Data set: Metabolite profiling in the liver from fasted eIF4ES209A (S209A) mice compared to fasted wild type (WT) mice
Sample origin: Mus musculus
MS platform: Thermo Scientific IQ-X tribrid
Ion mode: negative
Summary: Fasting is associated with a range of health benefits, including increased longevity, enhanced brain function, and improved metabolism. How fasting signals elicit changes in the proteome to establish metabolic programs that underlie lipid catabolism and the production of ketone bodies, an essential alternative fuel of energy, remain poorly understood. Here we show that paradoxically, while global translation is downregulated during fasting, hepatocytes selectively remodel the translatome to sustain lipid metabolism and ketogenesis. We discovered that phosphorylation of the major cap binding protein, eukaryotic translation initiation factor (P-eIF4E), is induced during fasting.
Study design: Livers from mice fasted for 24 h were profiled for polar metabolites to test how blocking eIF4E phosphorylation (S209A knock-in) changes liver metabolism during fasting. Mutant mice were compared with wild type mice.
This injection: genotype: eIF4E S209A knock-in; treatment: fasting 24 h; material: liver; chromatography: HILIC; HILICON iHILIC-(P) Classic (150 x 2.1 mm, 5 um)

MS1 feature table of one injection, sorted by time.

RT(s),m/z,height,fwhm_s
455,70.348,9.8e4,7
455,758.138,8.4e4,7
455,273.109,5.8e4,7
455,538.083,4.8e4,7
455,136.007,4.6e4,13
455,115.077,2.6e4,47
455,152.003,2.5e4,20
455,158.280,2.4e4,6
455,580.166,2.3e4,9
455,94.030,1.9e4,50
455,137.987,1.8e4,9
455,890.226,1.7e4,6
455,70.459,1.6e4,7
455,72.015,1.6e4,6
455,154.087,1.4e4,20
456,471.071,1.8e5,9
456,86.515,1.0e5,12
456,78.480,4.5e4,9
456,818.134,3.0e4,6
456,655.105,2.9e4,6
456,268.049,1.8e4,10
457,86.514,1.2e5,10
457,77.013,7.7e4,9
457,302.100,7.6e4,12
457,218.067,6.0e4,7
457,77.015,5.4e4,9
457,245.078,4.1e4,10
457,212.093,3.5e4,7
457,755.197,3.4e4,6
457,86.765,1.7e4,9
457,77.126,1.6e4,6
457,77.125,1.4e4,6
459,135.541,2.4e5,6
459,671.157,2.1e5,7
459,200.056,1.6e5,10
459,117.019,1.5e5,12
459,125.036,1.4e5,10
459,101.072,9.5e4,9
459,84.045,8.1e4,9
459,303.033,7.4e4,10
459,940.207,6.9e4,9
459,189.077,4.8e4,7
459,73.954,2.7e4,7
459,151.514,2.5e4,10
459,144.602,2.4e4,7
459,145.524,2.1e4,7
459,163.061,2.0e4,48
459,117.056,2.0e4,23
459,173.279,1.9e4,6
459,173.057,1.6e4,13
459,163.288,1.5e4,6
459,86.766,1.4e4,7
460,76.519,1.9e5,9
460,73.029,1.8e5,19
460,153.532,1.6e5,9
460,72.571,1.2e5,7
460,153.067,1.1e5,7
460,960.223,1.0e5,6
460,113.036,9.1e4,10
460,157.051,8.9e4,10
460,75.009,8.7e4,10
460,72.572,7.8e4,6
460,82.030,7.5e4,13
460,187.109,5.8e4,9
460,631.177,5.2e4,6
460,468.129,5.1e4,7
460,160.007,5.0e4,9
460,86.025,4.4e4,12
460,97.041,4.4e4,12
460,130.042,3.5e4,7
460,81.287,3.1e4,6
460,185.057,2.7e4,9
460,95.025,2.7e4,48
460,313.114,2.6e4,7
460,317.135,2.5e4,6
460,163.284,2.5e4,6
460,76.770,2.4e4,9
460,241.012,2.4e4,7
460,128.048,2.3e4,7
460,141.067,2.2e4,10
460,245.086,2.1e4,16
460,135.051,1.9e4,26
460,72.683,1.7e4,6
462,145.069,2.4e5,6
462,76.520,1.9e5,9
462,257.054,1.7e5,6
462,143.046,1.5e5,9
462,431.091,1.4e5,10
462,98.025,1.3e5,52
462,179.046,1.3e5,9
462,177.034,1.2e5,9
462,458.048,1.1e5,6
462,145.071,1.0e5,9
462,254.078,9.3e4,9
462,328.059,8.5e4,10
462,214.049,6.6e4,7
462,365.136,5.8e4,10
462,114.020,5.1e4,12
462,197.057,5.0e4,9
462,167.044,4.6e4,10
462,253.050,3.9e4,7
462,393.151,3.2e4,4
462,353.121,3.0e4,7
462,136.043,3.0e4,9
462,304.668,2.6e4,7
462,307.494,2.5e4,9
462,91.040,2.2e4,23
462,210.089,2.2e4,7
462,143.530,2.2e4,6
462,76.771,2.1e4,9
462,675.121,2.1e4,7
462,291.050,1.6e4,7
463,222.978,8.0e4,6
463,418.069,8.0e4,6
463,114.056,5.3e4,43
463,83.050,3.6e4,7
463,214.058,3.2e4,7
463,101.061,3.1e4,10
463,190.952,2.9e4,4
463,144.013,2.6e4,9
463,260.023,2.1e4,9
463,80.963,2.0e4,6
463,132.041,1.9e4,6
465,808.171,1.1e5,7
465,949.169,9.5e4,6
465,96.009,7.6e4,38
465,341.109,5.6e4,9
465,288.109,4.9e4,6
465,189.054,3.4e4,9
465,107.688,2.8e4,6
465,126.056,2.8e4,20
465,847.138,2.5e4,6
465,210.910,2.5e4,6
465,335.065,2.1e4,6
465,535.120,1.7e4,7
465,611.145,1.6e4,18
465,107.690,1.6e4,6
465,300.049,1.5e4,4
465,93.525,1.4e4,7
466,73.568,8.0e4,9
466,851.165,5.6e4,7
466,927.150,4.7e4,7
466,787.117,4.3e4,10
466,662.603,3.8e4,7
466,100.077,2.7e4,10
466,101.027,2.5e4,14
466,88.043,2.2e4,19
466,269.523,2.0e4,7
466,571.125,1.8e4,4
466,73.680,1.5e4,7
466,247.014,1.5e4,9
468,993.656,7.8e4,6
468,73.567,7.6e4,10
468,231.062,4.5e4,9
468,147.043,4.2e4,9
468,687.107,3.4e4,7
468,408.012,2.2e4,9
468,192.043,1.9e4,7
468,73.678,1.5e4,10
468,287.982,1.5e4,10
468,165.524,1.4e4,9
469,558.065,6.5e4,15
469,405.152,2.4e4,10
469,335.075,2.0e4,7
469,315.081,1.7e4,6
469,260.078,1.6e4,15
469,817.172,1.4e4,7
470,829.138,4.7e4,6
470,285.121,2.7e4,9
470,141.056,2.1e4,12
472,378.098,8.6e4,12
472,321.131,5.4e4,10
472,259.013,3.4e4,10
472,473.113,2.4e4,9
472,174.088,2.1e4,7
473,261.073,2.1e5,9
473,232.083,2.1e5,9
473,204.051,1.6e5,9
473,225.062,1.2e5,9
473,243.062,9.2e4,9
473,175.061,8.2e4,12
473,267.072,4.9e4,9
473,391.136,4.5e4,19
473,182.046,2.6e4,9
473,314.065,2.2e4,6
473,183.971,1.8e4,7
473,113.061,1.6e4,22
473,322.047,1.4e4,7
475,257.043,1.2e5,6
475,200.057,1.1e5,9
475,247.094,1.1e5,7
475,450.173,1.1e5,6
475,264.109,8.6e4,7
475,211.001,5.9e4,10
475,259.094,5.6e4,6
475,236.078,4.7e4,7
475,171.007,4.6e4,9
475,317.055,4.5e4,7
475,375.070,3.7e4,7
475,265.083,3.6e4,7
475,427.103,3.6e4,9
475,307.103,3.5e4,9
475,318.120,3.4e4,6
475,358.093,2.4e4,9
475,406.002,2.0e4,9
475,278.088,1.9e4,6
475,245.033,1.9e4,28
475,359.121,1.9e4,6
475,270.029,1.6e4,9
475,271.057,1.5e4,24
475,421.158,1.5e4,7
475,253.057,1.4e4,9
476,261.029,1.5e5,7
476,123.902,1.5e5,27
476,121.030,1.3e5,27
476,348.087,1.2e5,9
476,281.045,1.1e5,7
476,298.024,9.0e4,9
476,163.025,8.1e4,10
476,182.013,6.6e4,7
476,247.040,6.6e4,7
476,88.988,6.2e4,9
476,125.900,6.1e4,27
476,115.040,6.1e4,37
476,209.030,6.1e4,25
476,173.046,5.7e4,7
476,237.125,5.6e4,18
476,140.072,5.5e4,21
476,170.997,5.1e4,12
476,173.009,5.1e4,7
476,118.999,5.0e4,13
476,166.975,4.5e4,13
476,174.017,4.4e4,13
476,177.041,4.2e4,9
476,246.017,4.0e4,18
476,133.014,3.9e4,10
476,145.014,3.8e4,9
476,215.056,3.8e4,7
476,203.056,3.6e4,18
476,112.988,3.4e4,19
476,224.166,3.3e4,7
476,102.020,3.3e4,10
476,345.142,3.0e4,7
476,579.064,3.0e4,7
476,268.050,2.5e4,10
476,162.041,2.5e4,9
476,189.041,2.3e4,18
476,100.934,2.3e4,7
476,72.009,2.3e4,7
476,239.140,2.3e4,21
476,316.035,2.2e4,10
476,238.109,2.1e4,19
476,226.996,2.1e4,9
476,186.041,1.9e4,21
476,304.061,1.9e4,13
476,398.131,1.8e4,6
476,233.030,1.8e4,19
476,249.098,1.8e4,10
476,191.056,1.8e4,9
476,247.082,1.8e4,12
476,229.072,1.7e4,15
476,264.073,1.6e4,6
476,90.010,1.6e4,51
476,196.986,1.4e4,15
478,159.030,1.4e5,9
478,480.130,1.1e5,7
478,187.061,6.2e4,10
478,276.109,5.3e4,9
478,143.071,3.0e4,9
478,755.197,2.8e4,6
478,150.034,2.7e4,9
478,682.128,2.4e4,13
478,127.897,2.2e4,27
478,815.193,2.2e4,7
478,213.052,1.9e4,6
478,183.041,1.8e4,6
478,504.116,1.7e4,6
479,114.020,1.3e5,10
479,396.116,5.2e4,9
479,272.054,4.5e4,7
479,143.976,1.6e4,6
481,211.038,2.4e5,9
481,262.093,1.6e5,10
481,154.028,8.5e4,10
481,213.017,6.4e4,9
481,130.051,5.0e4,12
481,154.012,4.1e4,9
481,324.076,3.5e4,7
481,133.027,2.9e4,9
481,250.003,2.0e4,9
481,287.050,1.7e4,6
481,561.112,1.6e4,9
482,142.051,1.4e5,9
482,85.124,7.2e4,9
482,116.072,7.2e4,18
482,289.104,5.7e4,9
482,315.023,5.5e4,9
482,265.025,5.4e4,10
482,381.543,4.3e4,9
482,521.133,2.9e4,10
482,580.122,2.9e4,9
482,254.034,2.7e4,9
482,116.047,2.5e4,7
482,243.099,2.1e4,10
482,140.012,1.8e4,7
482,85.235,1.5e4,9
482,96.046,1.5e4,7
482,98.061,1.5e4,9
482,187.025,1.4e4,13
482,191.526,1.4e4,9
484,290.034,2.2e5,10
484,949.174,8.5e4,7
484,234.697,6.4e4,10
484,308.031,4.6e4,9
484,788.087,3.9e4,12
484,357.090,3.8e4,18
484,198.041,3.8e4,9
484,124.040,3.7e4,21
484,397.115,3.4e4,7
484,154.051,3.3e4,9
484,393.536,2.9e4,10
484,489.142,1.9e4,10
484,339.079,1.6e4,10
484,95.637,1.4e4,9
485,122.985,1.0e5,9
485,168.043,8.3e4,9
485,225.065,8.2e4,7
485,85.123,6.9e4,10
485,87.045,6.8e4,10
485,95.962,6.4e4,9
485,152.012,5.1e4,9
485,307.115,3.9e4,10
485,280.036,3.7e4,6
485,474.083,3.5e4,7
485,285.096,2.8e4,7
485,242.080,2.2e4,9
485,355.088,1.8e4,13
485,168.991,1.6e4,6
485,225.099,1.5e4,9
485,434.124,1.4e4,10
487,304.115,2.0e5,8
487,80.965,8.4e4,6
487,245.078,5.7e4,8
487,111.508,4.2e4,8
487,126.003,2.7e4,9
487,343.091,2.5e4,8
487,243.028,1.8e4,10
487,217.083,1.8e4,8
487,144.030,1.4e4,21
488,116.035,2.4e5,8
488,200.057,1.7e5,8
488,382.101,1.1e5,8
488,156.067,8.1e4,8
488,227.067,3.4e4,8
488,250.093,3.2e4,8
488,162.077,3.1e4,8
488,330.060,2.1e4,8
488,184.038,1.9e4,9
488,341.109,1.6e4,9
488,202.036,1.4e4,8
490,108.530,1.1e5,8
490,349.089,3.0e4,5
491,131.083,1.9e5,8
491,423.030,1.1e5,9
491,86.517,6.7e4,6
491,239.023,6.6e4,9
491,175.044,6.5e4,8
491,176.936,6.3e4,9
491,161.051,4.3e4,9
491,301.966,3.7e4,9
491,161.037,3.3e4,6
491,434.107,2.0e4,6
491,194.013,1.7e4,8
493,529.118,7.7e4,8
493,116.983,6.9e4,54
493,396.037,2.9e4,5
493,84.009,2.6e4,19
493,367.065,2.4e4,18
493,468.033,2.4e4,13
493,156.039,1.8e4,9
493,196.038,1.7e4,8
493,80.019,1.6e4,6
494,333.059,1.1e5,8
494,595.044,3.6e4,8
494,513.123,3.2e4,12
494,767.058,1.5e4,6
494,526.086,1.5e4,6
494,834.116,1.5e4,6
494,354.073,1.5e4,11
496,478.090,1.8e5,11
496,270.932,1.4e5,12
496,203.067,1.2e5,9
496,515.034,1.1e5,6
496,518.070,1.0e5,9
496,192.988,8.7e4,9
496,80.965,7.1e4,9
496,472.063,7.0e4,9
496,250.973,6.6e4,7
496,537.016,6.2e4,8
496,365.002,5.2e4,9
